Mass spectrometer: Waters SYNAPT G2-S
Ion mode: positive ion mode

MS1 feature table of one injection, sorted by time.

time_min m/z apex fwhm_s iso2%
8.22 530.519 4.0e2 15 -
8.22 831.289 3.6e2 11 -
8.22 316.080 3.2e2 18 -
8.22 403.093 3.0e2 20 -
8.23 335.334 3.3e2 24 -
8.25 447.130 3.4e2 13 -
8.25 360.081 2.8e2 10 -
8.25 449.195 2.6e2 11 -
8.25 333.056 2.6e2 12 -
8.25 203.146 2.4e2 9 -
8.27 643.247 5.0e2 19 -
8.27 762.216 4.9e2 4 -
8.27 213.070 3.3e2 14 -
8.27 268.102 2.6e2 16 -
8.28 230.243 5.9e2 19 -
8.28 570.449 3.1e2 10 -
8.28 460.469 3.0e2 7 -
8.30 352.210 5.9e2 17 -
8.30 764.628 3.3e2 20 -
8.30 199.178 2.9e2 21 -
8.30 332.182 2.6e2 29 -
8.30 346.066 2.4e2 30 -
8.32 659.221 4.4e2 14 -
8.32 837.228 3.5e2 13 -
8.32 334.132 3.0e2 13 -
8.32 801.240 2.7e2 15 -
8.34 792.656 3.1e2 10 -
8.34 556.433 2.9e2 16 -
8.34 512.408 2.9e2 9 -
8.34 689.190 2.6e2 6 -
8.34 344.109 2.5e2 11 -
8.34 352.119 2.3e2 12 -
8.34 393.239 2.2e2 11 -
8.36 305.040 3.8e2 16 -
8.36 268.099 2.7e2 12 -
8.38 377.092 3.0e2 4 -
8.38 439.162 2.9e2 12 -
8.40 194.078 3.6e2 7 -
8.40 688.197 3.6e2 12 -
8.42 536.155 4.7e2 28 -
8.42 176.872 2.3e2 14 -
8.42 356.064 2.3e2 20 -
8.43 506.268 3.6e2 11 -
8.43 324.143 3.5e2 23 -
8.43 350.105 2.9e2 27 -
8.43 354.278 2.7e2 33 -
8.45 552.258 3.0e2 17 -
8.47 422.465 3.1e2 40 -
8.47 393.244 2.2e2 6 -
8.50 328.352 3.1e2 17 -
8.52 837.228 3.9e2 19 -
8.52 171.147 3.4e2 9 -
8.52 415.030 3.4e2 10 -
8.52 556.432 2.2e2 23 -
8.54 638.298 3.1e2 5 -
8.54 779.142 2.9e2 23 -
8.54 613.166 2.8e2 5 -
8.54 781.135 2.4e2 15 -
8.55 688.188 5.6e2 13 -
8.55 254.097 3.0e2 15 -
8.57 528.509 3.6e2 9 -
8.59 258.273 3.5e2 10 -
8.59 287.088 3.5e2 61 -
8.59 322.162 3.0e2 36 -
8.59 526.425 3.0e2 13 -
8.59 600.458 2.6e2 42 -
8.63 665.569 4.8e2 23 -
8.63 352.213 4.8e2 8 -
8.63 580.289 2.6e2 13 -
8.63 418.239 2.5e2 7 -
8.65 810.371 3.1e2 10 -
8.65 335.337 3.0e2 43 -
8.65 688.179 2.9e2 4 -
8.65 366.402 2.7e2 30 -
8.65 386.144 2.5e2 7 -
8.65 181.167 2.4e2 45 -
8.65 429.083 2.3e2 10 -
8.68 550.619 5.1e2 33 -
8.68 330.093 2.4e2 46 -
8.68 538.154 2.3e2 14 -
8.70 258.275 4.4e2 15 -
8.70 836.237 4.1e2 10 -
8.70 763.216 2.5e2 9 -
8.74 132.100 3.1e2 40 -
8.75 800.232 2.6e2 26 -
8.79 430.151 4.0e2 7 -
8.79 516.532 3.0e2 24 -
8.79 310.127 2.8e2 21 -
8.79 354.279 2.5e2 15 -
8.79 801.230 2.5e2 16 -
8.80 550.624 3.9e2 4 -
8.82 831.292 2.8e2 32 -
8.82 278.097 2.5e2 52 -
8.86 331.060 2.6e2 8 -
8.87 393.243 2.4e2 19 -
8.90 310.163 5.0e2 18 -
8.90 482.398 3.0e2 26 -
8.90 551.623 2.7e2 8 -
8.90 299.143 2.4e2 11 -
8.90 324.143 2.3e2 25 -
